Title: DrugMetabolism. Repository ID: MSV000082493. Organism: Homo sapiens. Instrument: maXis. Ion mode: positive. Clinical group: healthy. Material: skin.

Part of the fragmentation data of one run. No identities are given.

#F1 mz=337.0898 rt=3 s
peaks <- data.frame(mz = c(105.033, 285.067),
  intensity = c(100, 43))

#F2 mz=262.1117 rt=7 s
peaks <- data.frame(mz = c(105.028, 147.062, 170.995, 180.003, 190.920, 203.154, 219.999, 225.145, 227.132),
  intensity = c(52, 42, 52, 75, 50, 75, 40, 70, 100))

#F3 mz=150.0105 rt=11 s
peaks <- data.frame(mz = c(77.031, 105.028, 110.015, 116.966, 128.016, 131.999, 146.032),
  intensity = c(78, 100, 25, 28, 55, 32, 67))

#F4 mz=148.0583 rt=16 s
peaks <- data.frame(mz = c(84.038, 85.022, 85.040, 101.020, 102.049, 104.048, 105.030, 106.046, 114.013, 117.033, 122.019, 129.050, 130.046, 130.084, 130.994, 131.054, 136.017, 139.043, 148.059),
  intensity = c(22, 4, 2, 4, 18, 4, 10, 4, 3, 4, 4, 4, 58, 3, 4, 4, 4, 4, 100))

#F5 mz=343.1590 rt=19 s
peaks <- data.frame(mz = c(105.028, 123.055, 152.035, 163.073, 164.055, 193.005, 208.059, 213.050, 216.020, 235.085, 237.120, 247.990, 253.067, 270.009, 270.046, 290.063, 297.158, 305.978, 306.113, 321.674, 341.142, 341.266),
  intensity = c(15, 7, 8, 100, 7, 7, 7, 8, 7, 9, 10, 8, 10, 8, 8, 6, 6, 8, 7, 9, 11, 7))

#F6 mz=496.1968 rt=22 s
peaks <- data.frame(mz = c(132.099, 136.073, 137.076, 165.053, 180.146, 182.079, 183.079, 184.048, 208.984, 213.076, 228.105, 259.025, 261.947, 277.032, 287.072, 289.062, 337.106, 338.111, 343.167, 353.102, 365.133, 374.949),
  intensity = c(4, 19, 8, 27, 6, 100, 11, 5, 5, 4, 4, 5, 5, 4, 5, 7, 9, 8, 5, 5, 12, 7))

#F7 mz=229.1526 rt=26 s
peaks <- data.frame(mz = c(95.008, 105.029, 128.941, 142.081, 142.986, 148.070, 149.057, 150.061, 151.097, 169.077, 175.000, 185.038, 187.124, 195.049, 199.057, 203.060, 204.997, 209.015, 211.103, 212.025, 214.990, 229.153),
  intensity = c(6, 5, 5, 11, 8, 4, 25, 4, 5, 4, 5, 4, 5, 6, 5, 9, 6, 4, 6, 5, 6, 100))

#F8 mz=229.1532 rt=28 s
peaks <- data.frame(mz = c(93.057, 105.027, 112.087, 115.054, 125.015, 135.077, 135.931, 138.053, 142.083, 149.056, 157.010, 168.067, 168.114, 173.130, 176.037, 179.026, 181.948, 199.066, 205.995, 211.091, 218.148, 229.154),
  intensity = c(4, 4, 5, 3, 6, 3, 3, 4, 5, 37, 3, 6, 4, 3, 5, 7, 9, 4, 4, 7, 4, 100))

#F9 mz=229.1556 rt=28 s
peaks <- data.frame(mz = c(126.051, 126.087, 135.069, 146.944, 149.056, 163.931, 166.048, 168.074, 169.120, 169.147, 171.059, 184.054, 187.083, 200.013, 201.007, 201.989, 204.963, 206.987, 210.082, 212.098, 214.867, 229.153),
  intensity = c(7, 7, 10, 5, 32, 9, 7, 6, 6, 5, 9, 10, 7, 10, 7, 7, 17, 10, 15, 9, 6, 100))

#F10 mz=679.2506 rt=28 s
peaks <- data.frame(mz = c(164.079, 167.027, 233.085, 237.126, 257.056, 277.095, 337.109, 337.158, 338.107, 338.974, 363.936, 365.137, 366.141, 367.146, 373.013, 432.945, 443.024, 449.117, 471.876, 485.918, 562.978, 664.008),
  intensity = c(5, 6, 6, 5, 5, 5, 62, 8, 7, 6, 4, 100, 22, 4, 4, 4, 6, 5, 6, 4, 4, 6))

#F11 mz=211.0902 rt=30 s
peaks <- data.frame(mz = c(105.030, 106.029, 135.117, 140.052, 149.058, 150.061, 157.012, 165.069, 168.011, 176.069, 181.066, 188.046, 192.100, 193.095, 200.040, 204.998, 209.093, 211.093),
  intensity = c(34, 9, 7, 9, 100, 8, 6, 5, 7, 6, 8, 9, 8, 6, 6, 5, 5, 10))

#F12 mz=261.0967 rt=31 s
peaks <- data.frame(mz = c(86.095, 98.978, 153.049, 156.992, 176.985, 179.024, 179.044, 183.031, 189.056, 190.984, 191.025, 196.902, 201.012, 208.012, 209.054, 214.003, 218.988, 230.086, 237.033, 242.036, 242.947, 255.090),
  intensity = c(62, 49, 100, 62, 72, 44, 64, 69, 87, 44, 46, 49, 85, 64, 44, 72, 74, 54, 49, 54, 56, 59))

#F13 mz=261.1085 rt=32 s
peaks <- data.frame(mz = c(93.063, 127.036, 138.064, 143.982, 163.022, 164.982, 170.995, 172.038, 173.011, 201.006, 209.148, 228.090, 233.031, 243.093, 244.079, 255.049, 257.026, 261.108),
  intensity = c(4, 5, 5, 5, 5, 7, 4, 5, 4, 4, 6, 4, 4, 7, 5, 5, 4, 100))

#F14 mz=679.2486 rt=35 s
peaks <- data.frame(mz = c(225.043, 292.888, 294.882, 310.982, 337.105, 337.193, 338.102, 353.879, 365.068, 365.137, 366.141, 367.160, 369.094, 370.019, 370.141, 410.461, 416.974, 483.097, 495.023, 552.733, 562.003, 600.957),
  intensity = c(3, 3, 3, 4, 53, 4, 8, 3, 3, 100, 14, 6, 4, 4, 5, 4, 3, 3, 5, 4, 4, 4))

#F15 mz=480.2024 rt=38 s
peaks <- data.frame(mz = c(120.075, 121.081, 149.059, 166.083, 166.154, 168.073, 199.100, 224.092, 230.979, 276.000, 289.038, 299.032, 299.089, 303.023, 320.860, 337.098, 358.926, 381.038, 386.009, 409.206, 412.865, 451.067),
  intensity = c(29, 6, 11, 100, 7, 7, 10, 7, 6, 12, 6, 8, 9, 11, 7, 11, 10, 7, 9, 11, 6, 6))

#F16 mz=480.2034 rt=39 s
peaks <- data.frame(mz = c(83.079, 120.077, 121.075, 149.055, 166.085, 167.084, 207.116, 223.091, 264.986, 316.986, 337.102, 348.920, 356.056, 373.986, 399.248, 399.443, 400.083, 421.066, 443.115, 450.032, 455.850, 477.117),
  intensity = c(8, 36, 6, 14, 100, 8, 5, 6, 6, 6, 17, 6, 6, 8, 6, 7, 6, 6, 8, 10, 8, 9))

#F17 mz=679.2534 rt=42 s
peaks <- data.frame(mz = c(269.008, 318.849, 321.044, 335.193, 337.103, 337.151, 338.102, 339.133, 341.040, 345.053, 345.919, 365.136, 366.138, 376.821, 426.883, 453.967, 500.014, 512.932, 547.574, 557.020, 579.194, 585.973),
  intensity = c(4, 4, 5, 3, 47, 9, 17, 4, 5, 5, 3, 100, 54, 4, 4, 5, 4, 4, 5, 3, 3, 3))

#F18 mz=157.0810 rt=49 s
peaks <- data.frame(mz = c(97.058, 106.986, 111.077, 115.027, 117.962, 124.998, 126.958, 128.016, 132.969, 140.954, 142.963, 143.093, 157.082),
  intensity = c(8, 7, 8, 12, 8, 20, 7, 8, 5, 9, 6, 11, 100))

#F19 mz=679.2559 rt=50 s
peaks <- data.frame(mz = c(181.087, 306.829, 336.122, 337.104, 338.112, 358.984, 365.139, 366.142, 367.145, 378.109, 381.088, 387.893, 415.987, 433.993, 458.995, 459.897, 480.052, 538.281, 545.800, 563.765, 588.939, 616.865),
  intensity = c(3, 3, 3, 43, 14, 3, 100, 11, 4, 4, 3, 4, 2, 3, 4, 2, 3, 4, 3, 3, 3, 3))

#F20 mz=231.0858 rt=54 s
peaks <- data.frame(mz = c(105.025, 113.959, 116.066, 127.004, 137.015, 156.981, 157.062, 172.972, 188.123, 196.997),
  intensity = c(92, 47, 84, 61, 74, 50, 87, 47, 100, 63))

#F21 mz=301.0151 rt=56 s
peaks <- data.frame(mz = c(115.031, 115.961, 146.995, 159.077, 169.064, 185.078, 186.087, 202.101, 202.993, 205.046, 211.204, 219.046, 221.057, 222.089, 223.058, 274.047, 282.996, 283.255, 299.103, 299.139, 299.268, 301.012),
  intensity = c(4, 6, 5, 7, 6, 26, 9, 6, 5, 4, 5, 4, 100, 6, 35, 4, 6, 5, 4, 4, 7, 18))

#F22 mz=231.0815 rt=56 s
peaks <- data.frame(mz = c(105.028, 109.092, 124.984, 136.930, 156.076, 159.079, 167.014, 189.040, 190.917, 192.973, 203.932, 207.022, 215.089, 221.058, 231.084),
  intensity = c(41, 14, 32, 27, 20, 18, 14, 25, 14, 18, 17, 18, 32, 21, 100))

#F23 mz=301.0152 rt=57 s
peaks <- data.frame(mz = c(84.052, 97.055, 108.065, 112.045, 130.076, 161.083, 172.984, 184.984, 185.081, 186.088, 200.130, 205.047, 211.206, 215.066, 216.953, 220.067, 221.058, 222.062, 223.054, 270.984, 274.012, 301.014),
  intensity = c(3, 3, 3, 4, 3, 4, 3, 3, 18, 25, 3, 3, 4, 3, 3, 4, 100, 21, 34, 3, 3, 16))

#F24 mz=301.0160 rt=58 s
peaks <- data.frame(mz = c(144.055, 156.067, 157.080, 169.018, 169.118, 185.078, 186.089, 187.087, 189.036, 195.059, 204.029, 213.008, 219.038, 221.058, 222.062, 223.055, 223.988, 233.934, 243.060, 257.045, 285.095, 301.018),
  intensity = c(2, 3, 2, 2, 3, 9, 32, 4, 3, 2, 3, 2, 5, 100, 20, 26, 3, 3, 2, 2, 2, 14))

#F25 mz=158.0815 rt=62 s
peaks <- data.frame(mz = c(99.031, 106.997, 116.973, 117.936, 125.003, 128.950, 135.942, 142.091, 147.053, 148.034, 158.083),
  intensity = c(25, 21, 19, 24, 21, 28, 34, 26, 38, 29, 100))

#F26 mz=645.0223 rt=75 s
peaks <- data.frame(mz = c(137.019, 183.060, 316.137, 337.108, 382.831, 403.421, 407.102, 460.950, 491.840, 554.940, 566.492, 634.206, 643.172),
  intensity = c(23, 18, 24, 100, 19, 22, 17, 19, 20, 29, 28, 24, 24))

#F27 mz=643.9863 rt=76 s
peaks <- data.frame(mz = c(149.022, 149.057, 173.080, 211.090, 262.883, 271.079, 327.100, 334.853, 337.097, 369.893, 443.092, 475.523, 481.057, 483.945, 502.866, 522.593, 529.064, 547.451, 641.983),
  intensity = c(31, 100, 37, 27, 42, 29, 39, 49, 42, 32, 39, 61, 32, 32, 27, 61, 32, 42, 41))

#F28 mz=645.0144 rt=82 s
peaks <- data.frame(mz = c(149.054, 164.916, 278.988, 337.096, 339.058, 398.878, 403.108, 436.883, 454.990, 488.890, 492.031, 511.037, 511.072, 557.024, 572.405, 602.033, 610.809, 645.009),
  intensity = c(44, 35, 37, 78, 39, 33, 46, 30, 33, 56, 35, 46, 30, 31, 63, 30, 37, 100))

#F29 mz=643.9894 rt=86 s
peaks <- data.frame(mz = c(149.053, 289.013, 306.861, 315.123, 337.051, 337.118, 339.112, 366.141, 389.808, 414.770, 435.975, 472.974, 493.913, 493.989, 501.022, 544.874, 580.890),
  intensity = c(40, 48, 50, 43, 45, 100, 50, 40, 64, 38, 52, 43, 52, 40, 43, 45, 69))

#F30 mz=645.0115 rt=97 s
peaks <- data.frame(mz = c(149.056, 150.064, 209.081, 264.883, 267.054, 334.925, 337.106, 339.060, 365.135, 366.144, 373.878, 431.022, 432.874, 461.909, 469.864, 474.562, 478.898, 490.903, 510.945, 518.524, 528.033, 571.008),
  intensity = c(79, 23, 32, 26, 29, 31, 100, 23, 54, 26, 35, 45, 37, 27, 24, 31, 23, 24, 28, 47, 37, 29))

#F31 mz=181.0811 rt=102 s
peaks <- data.frame(mz = c(124.997, 141.954, 145.015, 154.967, 155.067, 159.965, 167.982, 177.980, 181.083),
  intensity = c(5, 33, 9, 7, 5, 16, 6, 4, 100))

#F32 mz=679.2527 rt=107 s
peaks <- data.frame(mz = c(129.052, 187.061, 231.033, 233.077, 234.082, 238.749, 285.942, 294.971, 337.052, 337.108, 338.114, 352.072, 365.137, 366.139, 367.159, 386.939, 445.224, 461.979, 486.225, 536.391, 567.965, 585.030),
  intensity = c(5, 7, 5, 6, 6, 4, 7, 5, 6, 34, 11, 4, 100, 35, 8, 6, 7, 5, 7, 5, 8, 5))

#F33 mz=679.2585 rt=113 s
peaks <- data.frame(mz = c(233.073, 337.103, 338.111, 339.098, 365.135, 366.142, 400.178, 417.083, 419.118, 420.986, 426.256, 469.047, 493.101, 520.996, 529.110, 546.011, 551.062, 578.975, 580.010, 618.514, 625.602, 658.094),
  intensity = c(4, 43, 7, 3, 100, 16, 3, 2, 3, 3, 3, 2, 3, 3, 3, 3, 3, 2, 2, 3, 2, 3))

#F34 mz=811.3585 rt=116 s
peaks <- data.frame(mz = c(233.075, 267.111, 337.099, 362.069, 420.053, 425.658, 451.534, 481.048, 500.607, 508.257, 526.985, 537.263, 546.735, 581.083, 617.646, 631.946, 637.932, 644.046, 665.290, 672.940, 793.319, 811.349),
  intensity = c(7, 8, 11, 12, 9, 8, 15, 8, 9, 8, 13, 9, 8, 12, 8, 9, 9, 7, 7, 7, 8, 100))

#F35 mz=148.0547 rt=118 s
peaks <- data.frame(mz = c(105.029, 139.048),
  intensity = c(100, 87))

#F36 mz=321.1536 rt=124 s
peaks <- data.frame(mz = c(169.018, 198.016, 215.069, 224.099, 234.988, 242.183, 245.027, 246.985, 253.019, 261.113, 261.976, 267.176, 273.068, 280.179, 288.085, 302.100, 303.141, 304.148, 310.034, 321.151),
  intensity = c(5, 5, 4, 5, 4, 5, 4, 8, 6, 6, 4, 5, 6, 8, 5, 5, 53, 20, 6, 100))

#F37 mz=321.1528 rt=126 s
peaks <- data.frame(mz = c(139.036, 149.008, 151.046, 168.064, 181.997, 209.082, 215.061, 242.112, 251.123, 254.081, 255.059, 277.062, 295.021, 301.070, 303.139, 304.146, 306.117, 319.140, 319.190, 321.154),
  intensity = c(3, 4, 6, 6, 4, 4, 4, 6, 4, 5, 4, 7, 3, 3, 47, 3, 3, 13, 4, 100))

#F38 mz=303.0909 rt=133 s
peaks <- data.frame(mz = c(123.039, 137.056, 138.061, 149.058, 151.035, 162.091, 163.021, 165.055, 174.058, 181.051, 182.046, 195.064, 209.082, 230.042, 241.077, 243.063, 258.105, 264.059, 267.088, 273.114, 279.967, 303.094),
  intensity = c(11, 100, 12, 7, 13, 7, 5, 13, 5, 17, 7, 7, 14, 7, 10, 10, 7, 6, 6, 9, 6, 15))

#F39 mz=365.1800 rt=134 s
peaks <- data.frame(mz = c(132.003, 132.076, 167.039, 195.059, 205.045, 207.063, 227.106, 231.065, 239.008, 243.084, 264.916, 275.079, 292.072, 292.124, 317.053, 317.979, 347.165, 348.167, 360.399, 363.166, 363.231, 365.185),
  intensity = c(9, 7, 6, 6, 6, 9, 8, 8, 7, 6, 15, 6, 7, 7, 8, 9, 52, 12, 7, 19, 7, 100))

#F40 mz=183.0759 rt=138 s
peaks <- data.frame(mz = c(95.081, 97.957, 98.968, 125.055, 131.969, 137.095, 141.960, 141.980, 147.058, 153.047, 153.062, 155.076, 159.968, 161.065, 177.980, 183.076),
  intensity = c(10, 3, 4, 3, 10, 3, 7, 6, 4, 5, 6, 4, 19, 11, 3, 100))

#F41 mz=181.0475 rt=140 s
peaks <- data.frame(mz = c(87.057, 97.025, 97.985, 113.961, 133.031, 135.965, 137.099, 139.076, 146.040, 149.055, 155.033, 159.969, 163.072, 164.070, 166.065, 170.943, 171.035, 181.047),
  intensity = c(7, 6, 6, 5, 14, 5, 7, 5, 7, 5, 9, 11, 39, 15, 5, 8, 5, 100))

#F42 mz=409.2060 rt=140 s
peaks <- data.frame(mz = c(127.030, 135.081, 165.055, 183.064, 209.092, 221.084, 227.088, 239.089, 241.144, 242.024, 247.086, 313.060, 320.111, 335.117, 339.112, 365.190, 383.178, 389.179, 391.195, 392.195, 407.189, 409.206),
  intensity = c(10, 9, 15, 15, 9, 10, 10, 10, 9, 13, 9, 10, 9, 10, 10, 10, 10, 11, 36, 18, 15, 100))

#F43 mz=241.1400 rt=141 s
peaks <- data.frame(mz = c(102.965, 105.029, 115.085, 121.096, 123.078, 126.052, 127.071, 128.031, 128.979, 146.097, 159.025, 164.074, 167.021, 184.011, 205.113, 214.081, 222.081, 222.126, 223.105, 225.006, 227.084, 241.139),
  intensity = c(4, 5, 5, 6, 4, 12, 5, 4, 5, 4, 6, 8, 5, 5, 6, 6, 5, 7, 5, 4, 7, 100))

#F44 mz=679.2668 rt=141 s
peaks <- data.frame(mz = c(147.115, 300.128, 303.094, 337.105, 338.109, 364.157, 365.043, 365.136, 365.362, 366.143, 376.041, 469.021, 488.772, 516.162, 530.765, 553.587, 558.033, 587.853, 657.379, 660.118, 671.798, 677.677),
  intensity = c(4, 4, 4, 42, 15, 4, 4, 100, 4, 24, 4, 5, 4, 4, 4, 3, 4, 6, 4, 5, 4, 4))

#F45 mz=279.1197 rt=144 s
peaks <- data.frame(mz = c(121.033, 123.107, 124.048, 183.079, 193.095, 198.956, 201.087, 201.125, 221.145, 237.929, 260.025, 262.082, 269.095, 274.998, 277.244, 279.119),
  intensity = c(3, 4, 5, 6, 4, 5, 4, 5, 6, 3, 3, 3, 5, 3, 3, 100))

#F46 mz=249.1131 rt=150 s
peaks <- data.frame(mz = c(128.062, 131.082, 139.107, 145.014, 149.094, 153.080, 159.078, 167.062, 167.105, 183.076, 186.041, 191.069, 191.099, 195.099, 196.075, 205.086, 213.114, 221.109, 227.104, 231.121, 247.167, 249.114),
  intensity = c(6, 4, 4, 4, 8, 5, 10, 7, 8, 6, 5, 5, 5, 10, 4, 7, 9, 7, 6, 5, 5, 100))

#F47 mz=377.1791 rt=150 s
peaks <- data.frame(mz = c(123.044, 149.052, 171.110, 187.077, 189.053, 192.052, 207.063, 211.101, 233.077, 249.095, 250.083, 252.986, 256.114, 280.190, 283.006, 307.115, 328.932, 337.099, 351.086, 352.155, 375.157, 377.180),
  intensity = c(9, 31, 7, 10, 9, 8, 9, 9, 23, 6, 8, 7, 10, 7, 9, 8, 7, 7, 6, 7, 9, 100))

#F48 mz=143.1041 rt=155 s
peaks <- data.frame(mz = c(81.063, 83.044, 83.081, 97.095, 98.100, 101.057, 102.963, 107.081, 125.092, 128.060, 129.042, 143.105),
  intensity = c(4, 9, 18, 59, 5, 5, 8, 7, 100, 8, 8, 63))

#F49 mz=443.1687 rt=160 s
peaks <- data.frame(mz = c(155.032, 160.096, 163.034, 167.066, 186.143, 198.974, 212.087, 233.078, 247.132, 285.073, 289.135, 293.141, 326.063, 341.713, 369.096, 384.174, 395.136, 400.181, 409.171, 425.182, 441.164, 443.170),
  intensity = c(3, 5, 7, 3, 3, 4, 3, 7, 5, 5, 3, 3, 4, 4, 3, 3, 4, 3, 5, 4, 4, 100))

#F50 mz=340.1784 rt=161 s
peaks <- data.frame(mz = c(87.040, 133.084, 139.104, 163.075, 166.087, 167.081, 181.060, 218.106, 228.073, 237.072, 249.081, 263.083, 282.093, 293.129, 295.105, 300.097, 301.108, 309.127, 319.104, 322.216, 338.109, 340.179),
  intensity = c(5, 4, 4, 15, 4, 4, 4, 4, 4, 4, 4, 6, 4, 4, 5, 4, 3, 5, 4, 4, 87, 100))

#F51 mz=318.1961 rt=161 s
peaks <- data.frame(mz = c(80.046, 89.051, 90.056, 124.077, 131.070, 140.980, 149.056, 150.061, 151.035, 151.063, 177.107, 181.043, 205.081, 210.149, 219.095, 224.201, 252.195, 270.206, 271.206, 285.179, 297.097, 316.217),
  intensity = c(10, 10, 9, 17, 9, 9, 37, 62, 9, 10, 16, 10, 14, 9, 10, 11, 28, 100, 25, 9, 9, 24))

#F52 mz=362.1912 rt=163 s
peaks <- data.frame(mz = c(87.043, 89.056, 113.055, 133.080, 137.058, 150.023, 154.091, 163.073, 181.120, 189.088, 197.011, 265.143, 272.973, 285.082, 289.062, 301.059, 305.146, 313.963, 337.683, 360.195, 360.234, 362.191),
  intensity = c(2, 3, 1, 2, 2, 1, 2, 8, 1, 2, 1, 2, 2, 2, 2, 2, 1, 2, 1, 2, 3, 100))

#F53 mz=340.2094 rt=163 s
peaks <- data.frame(mz = c(89.055, 102.049, 102.068, 105.028, 124.078, 133.083, 146.089, 155.094, 163.072, 176.097, 177.111, 181.119, 188.085, 199.126, 247.021, 259.030, 267.161, 271.088, 281.167, 286.906, 338.109, 338.198),
  intensity = c(25, 5, 7, 11, 14, 22, 6, 12, 22, 5, 22, 5, 6, 5, 5, 4, 4, 4, 5, 6, 100, 7))

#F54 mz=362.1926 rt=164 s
peaks <- data.frame(mz = c(81.064, 87.038, 89.050, 127.031, 129.049, 136.081, 144.068, 163.070, 167.075, 260.095, 266.178, 291.121, 299.046, 301.696, 319.034, 325.156, 330.096, 334.126, 343.103, 343.171, 360.181, 362.190),
  intensity = c(3, 5, 3, 3, 3, 3, 3, 15, 3, 3, 3, 3, 3, 3, 3, 3, 3, 3, 3, 3, 5, 100))

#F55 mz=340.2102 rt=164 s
peaks <- data.frame(mz = c(80.050, 89.054, 102.062, 105.030, 111.068, 124.076, 133.083, 146.096, 155.094, 163.074, 177.107, 181.047, 191.035, 199.130, 210.017, 273.104, 281.146, 322.162, 337.102, 338.109, 338.190, 340.207),
  intensity = c(2, 10, 3, 3, 2, 7, 20, 2, 5, 26, 7, 2, 2, 2, 2, 2, 2, 2, 5, 100, 5, 3))

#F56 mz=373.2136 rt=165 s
peaks <- data.frame(mz = c(89.055, 102.063, 133.086, 144.075, 149.055, 155.102, 166.088, 177.107, 188.103, 210.115, 212.919, 221.135, 242.050, 255.110, 276.090, 300.116, 321.121, 321.199, 327.206, 337.081, 345.128, 358.009),
  intensity = c(100, 9, 54, 52, 14, 13, 61, 30, 44, 15, 11, 16, 12, 11, 10, 14, 9, 13, 12, 11, 10, 13))

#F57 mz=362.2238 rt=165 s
peaks <- data.frame(mz = c(80.050, 87.040, 89.054, 102.063, 117.045, 124.082, 133.084, 155.097, 163.073, 167.066, 172.134, 177.109, 213.120, 221.145, 227.995, 243.103, 264.146, 289.103, 299.094, 307.152, 318.703, 360.178),
  intensity = c(19, 17, 80, 17, 24, 27, 100, 43, 65, 19, 16, 98, 22, 20, 18, 25, 17, 19, 17, 25, 19, 18))

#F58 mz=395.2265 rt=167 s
peaks <- data.frame(mz = c(87.039, 89.055, 133.083, 144.073, 145.078, 166.086, 177.111, 179.120, 185.096, 188.102, 196.062, 207.052, 209.066, 210.114, 211.093, 254.138, 285.067, 333.117, 379.168, 393.146, 393.189, 393.247),
  intensity = c(8, 31, 32, 30, 15, 15, 12, 7, 5, 6, 7, 5, 6, 9, 100, 5, 5, 6, 6, 6, 29, 6))

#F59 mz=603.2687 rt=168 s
peaks <- data.frame(mz = c(227.057, 245.069, 263.079, 264.079, 415.164, 416.168, 417.168, 433.174),
  intensity = c(5, 11, 13, 1, 100, 22, 4, 4))

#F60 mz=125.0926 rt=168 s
peaks <- data.frame(mz = c(80.055, 83.045, 83.080, 97.055, 97.096, 125.091),
  intensity = c(6, 6, 7, 5, 15, 100))

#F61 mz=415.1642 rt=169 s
peaks <- data.frame(mz = c(87.042, 89.055, 107.066, 131.070, 133.084, 144.076, 166.088, 177.112, 188.101, 199.121, 221.135, 227.055, 233.080, 245.067, 246.072, 263.080, 281.091, 283.151, 373.145, 413.186, 413.209, 415.166),
  intensity = c(7, 25, 6, 5, 31, 13, 9, 8, 7, 12, 9, 6, 5, 18, 5, 54, 8, 5, 6, 5, 7, 100))

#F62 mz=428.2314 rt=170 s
peaks <- data.frame(mz = c(80.050, 81.068, 89.054, 133.085, 135.081, 155.095, 168.100, 193.059, 221.134, 259.135, 263.130, 269.166, 285.022, 303.084, 304.079, 407.097, 411.111, 425.231, 425.731, 426.179, 426.722, 428.231),
  intensity = c(5, 3, 14, 7, 3, 7, 3, 5, 4, 3, 6, 3, 3, 3, 4, 3, 4, 3, 7, 3, 5, 100))

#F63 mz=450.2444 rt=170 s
peaks <- data.frame(mz = c(89.055, 133.082, 144.074, 165.056, 177.109, 188.099, 193.049, 210.120, 221.135, 232.128, 276.158, 277.163, 281.003, 306.135, 327.146, 334.126, 404.247, 409.099, 447.239, 447.739, 448.244, 450.244),
  intensity = c(3, 2, 2, 1, 1, 3, 1, 1, 2, 2, 1, 2, 1, 1, 1, 1, 1, 1, 2, 3, 4, 100))
